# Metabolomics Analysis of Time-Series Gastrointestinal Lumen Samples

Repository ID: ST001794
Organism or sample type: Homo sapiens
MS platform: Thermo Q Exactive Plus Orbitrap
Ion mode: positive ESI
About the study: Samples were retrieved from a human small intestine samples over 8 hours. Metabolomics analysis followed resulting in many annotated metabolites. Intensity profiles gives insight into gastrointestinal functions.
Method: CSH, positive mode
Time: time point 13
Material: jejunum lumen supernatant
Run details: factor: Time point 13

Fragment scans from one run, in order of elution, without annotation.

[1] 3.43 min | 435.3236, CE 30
203.5976	82
172.4177	100
142.5966	83
107.9247	95
90.3482	87

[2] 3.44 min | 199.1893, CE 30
199.1894	100
74.0966	1

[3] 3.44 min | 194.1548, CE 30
194.1547	100
135.0445	5

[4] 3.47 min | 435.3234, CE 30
286.5234	85
265.6978	96
231.4741	84
203.6058	100
87.0831	75

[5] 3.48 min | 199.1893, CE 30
199.1894	100
84.0891	1
74.0966	1

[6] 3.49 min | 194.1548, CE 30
194.1547	100
135.0446	4
98.0602	1

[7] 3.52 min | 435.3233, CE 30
264.8206	19
252.4059	20
218.6138	23
197.9963	100
182.2482	25
149.0231	24
100.4112	29
71.2504	19

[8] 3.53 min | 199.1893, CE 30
199.1894	100
74.0968	1

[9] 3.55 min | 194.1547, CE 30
194.1547	100
135.0445	5
98.0599	1

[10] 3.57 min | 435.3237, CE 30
427.0413	93
426.0139	78
333.7411	100
149.0249	97

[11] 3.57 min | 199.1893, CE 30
199.1895	100
83.0858	1
74.0964	1

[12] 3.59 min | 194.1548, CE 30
194.1547	100
135.0445	4
98.0603	1

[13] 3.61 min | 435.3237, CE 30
386.3668	43
331.9283	47
304.1822	100
271.8115	48
178.9474	47
90.9769	53

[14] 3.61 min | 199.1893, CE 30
199.1894	100
74.0966	1

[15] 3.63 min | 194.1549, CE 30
194.1547	100
135.0446	4
98.0603	1

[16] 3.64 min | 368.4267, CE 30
368.4265	100
92.1089	1
92.1020	1

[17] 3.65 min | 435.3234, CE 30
304.1921	100
304.1601	57
216.7599	52
90.9763	49

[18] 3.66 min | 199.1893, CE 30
199.1894	100
100.0763	1
74.0966	1

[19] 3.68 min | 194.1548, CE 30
194.1546	100
135.0444	5
98.0603	1

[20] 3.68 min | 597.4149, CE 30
597.4147	100
462.4196	1
413.6637	1
402.0987	1
340.7074	1

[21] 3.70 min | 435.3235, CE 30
304.1941	25
212.3715	22
198.4201	100
141.2047	21
127.6911	20

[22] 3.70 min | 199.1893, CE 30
199.1894	100
100.0760	1
83.0857	1
74.0966	1

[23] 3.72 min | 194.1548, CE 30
194.1546	100
135.0444	4
98.0600	1

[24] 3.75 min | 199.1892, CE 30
199.1894	100
197.0418	1
100.0760	1
83.0858	1
74.0967	1

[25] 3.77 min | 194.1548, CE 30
194.1546	100
135.0447	4
98.0602	1

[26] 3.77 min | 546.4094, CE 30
444.6573	2
206.9590	2
88.1124	100

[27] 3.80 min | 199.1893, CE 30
199.1895	100
74.0966	1

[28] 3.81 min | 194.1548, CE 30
194.1547	100
135.0446	4
104.0711	1
98.0601	1

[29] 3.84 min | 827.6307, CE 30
337.2751	33
306.2802	71
304.1711	5
88.1124	100

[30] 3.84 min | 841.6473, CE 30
337.2751	43
306.2803	100
102.1281	97
95.0861	3
83.0857	2
